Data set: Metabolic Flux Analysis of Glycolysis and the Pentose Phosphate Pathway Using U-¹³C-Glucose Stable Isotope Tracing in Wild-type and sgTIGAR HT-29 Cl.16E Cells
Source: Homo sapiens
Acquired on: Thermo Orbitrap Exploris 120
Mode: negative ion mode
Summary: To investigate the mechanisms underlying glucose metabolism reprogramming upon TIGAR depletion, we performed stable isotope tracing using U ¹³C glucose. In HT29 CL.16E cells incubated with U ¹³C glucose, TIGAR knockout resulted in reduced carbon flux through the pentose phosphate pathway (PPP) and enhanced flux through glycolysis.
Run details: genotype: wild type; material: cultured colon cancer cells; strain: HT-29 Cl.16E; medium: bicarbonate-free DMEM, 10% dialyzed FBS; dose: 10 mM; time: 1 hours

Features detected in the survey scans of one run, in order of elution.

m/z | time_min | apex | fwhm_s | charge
101.0608 | 1.54 | 1.5e6 | 2 | -
71.0139 | 1.54 | 1.8e5 | 4 | -
195.0874 | 1.55 | 8.1e5 | 4 | 1
192.0666 | 1.55 | 3.9e5 | 8 | 1
209.0455 | 1.55 | 3.5e5 | 3 | 1
234.9915 | 1.55 | 3.3e5 | 4 | 1
135.0663 | 1.55 | 2.4e5 | 4 | -
183.0639 | 1.56 | 2.3e5 | 4 | 1
143.9915 | 1.57 | 3.7e5 | 1 | -
101.0608 | 1.58 | 1.7e6 | 3 | -
732.0389 | 1.59 | 1.1e6 | 4 | -
168.9894 | 1.59 | 5.1e5 | 10 | -
112.0517 | 1.59 | 5.1e5 | 10 | -
663.0353 | 1.59 | 4.8e5 | 4 | -
195.9059 | 1.59 | 3.5e5 | 1 | -
977.2011 | 1.59 | 3.1e5 | 4 | -
73.0295 | 1.59 | 2.8e5 | 5 | -
205.0830 | 1.59 | 1.8e5 | 4 | -
748.0129 | 1.60 | 5.6e5 | 4 | 1
562.0837 | 1.60 | 4.0e5 | 4 | -
807.2465 | 1.60 | 3.1e5 | 4 | -
401.8986 | 1.60 | 1.5e6 | 5 | -
136.8917 | 1.60 | 2.6e5 | 4 | -
152.9114 | 1.61 | 1.6e6 | 2 | -
134.8947 | 1.61 | 7.8e5 | 3 | -
162.9138 | 1.61 | 3.6e5 | 2 | 1
733.0420 | 1.61 | 2.1e5 | 4 | 1
149.9131 | 1.61 | 1.9e5 | 2 | -
763.9866 | 1.61 | 1.7e5 | 4 | -
231.9435 | 1.61 | 1.6e6 | 5 | -
225.9266 | 1.61 | 1.1e6 | 4 | -
817.0165 | 1.61 | 8.2e5 | 4 | -
203.0866 | 1.61 | 7.7e5 | 4 | -
832.9905 | 1.61 | 6.6e5 | 4 | -
502.8502 | 1.61 | 6.5e5 | 4 | -
587.8278 | 1.61 | 6.1e5 | 4 | -
656.8314 | 1.61 | 6.0e5 | 4 | -
195.9060 | 1.61 | 5.8e5 | 2 | -
240.9021 | 1.61 | 5.0e5 | 3 | -
241.8990 | 1.61 | 4.9e5 | 4 | -
901.9940 | 1.61 | 4.9e5 | 5 | -
213.9165 | 1.61 | 3.4e5 | 4 | -
307.1511 | 1.61 | 2.9e5 | 3 | -
74.0248 | 1.61 | 2.3e5 | 9 | -
603.8017 | 1.61 | 2.0e5 | 4 | -
213.9508 | 1.61 | 2.0e5 | 4 | -
202.0788 | 1.61 | 1.1e6 | 4 | -
571.8538 | 1.61 | 9.7e5 | 4 | -
115.9207 | 1.61 | 7.6e5 | 3 | -
106.9185 | 1.61 | 5.6e5 | 4 | -
249.8920 | 1.61 | 4.5e5 | 4 | -
757.7829 | 1.61 | 4.3e5 | 4 | -
741.8090 | 1.61 | 4.2e5 | 4 | -
892.2238 | 1.61 | 3.5e5 | 4 | 1
332.8951 | 1.61 | 2.3e5 | 4 | -
908.1981 | 1.61 | 2.2e5 | 3 | 1
848.9641 | 1.61 | 2.0e5 | 4 | 1
152.9114 | 1.62 | 1.7e6 | 2 | -
247.8923 | 1.62 | 1.6e6 | 4 | -
197.9064 | 1.62 | 8.9e5 | 4 | 1
316.9211 | 1.62 | 8.8e5 | 5 | -
370.1466 | 1.62 | 2.6e5 | 4 | -
200.9085 | 1.62 | 2.1e5 | 4 | -
85.0043 | 1.62 | 2.9e5 | 5 | -
578.0578 | 1.62 | 2.1e5 | 4 | -
773.7567 | 1.62 | 1.9e5 | 4 | -
933.9413 | 1.62 | 1.8e5 | 4 | -
486.8762 | 1.63 | 9.8e5 | 4 | -
917.9677 | 1.63 | 4.4e5 | 4 | -
1002.9452 | 1.63 | 2.9e5 | 4 | -
201.0709 | 1.63 | 2.3e5 | 4 | -
722.2688 | 1.63 | 1.7e5 | 4 | -
647.0613 | 1.63 | 1.1e6 | 4 | -
672.8054 | 1.63 | 5.6e5 | 4 | -
417.8726 | 1.63 | 5.2e5 | 4 | -
986.9713 | 1.63 | 3.3e5 | 4 | 1
101.0608 | 1.64 | 1.5e6 | 3 | -
152.9114 | 1.64 | 1.3e6 | 1 | -
334.9779 | 1.64 | 8.5e5 | 2 | -
336.9735 | 1.64 | 3.3e5 | 2 | -
842.7603 | 1.64 | 2.5e5 | 4 | -
688.7792 | 1.64 | 2.3e5 | 4 | -
826.7864 | 1.64 | 2.1e5 | 4 | -
85.0295 | 1.65 | 3.3e5 | 4 | -
223.0284 | 1.65 | 1.1e6 | 48 | -
85.0043 | 1.65 | 3.7e5 | 11 | -
171.8854 | 1.65 | 2.8e5 | 2 | -
129.0194 | 1.65 | 2.7e5 | 4 | -
130.0874 | 1.65 | 2.1e5 | 12 | -
134.0473 | 1.65 | 1.8e5 | 23 | -
158.0823 | 1.68 | 4.0e5 | 6 | -
168.9894 | 1.68 | 4.2e5 | 4 | -
238.0445 | 1.69 | 5.5e5 | 5 | 1
235.0700 | 1.69 | 4.8e5 | 5 | 1
153.0670 | 1.70 | 5.5e5 | 5 | -
143.9915 | 1.73 | 4.3e5 | 4 | -
112.0517 | 1.73 | 3.1e5 | 2 | -
119.9470 | 1.75 | 3.2e5 | 6 | -
112.0517 | 1.76 | 3.3e5 | 4 | -
263.0286 | 1.76 | 2.0e5 | 5 | -
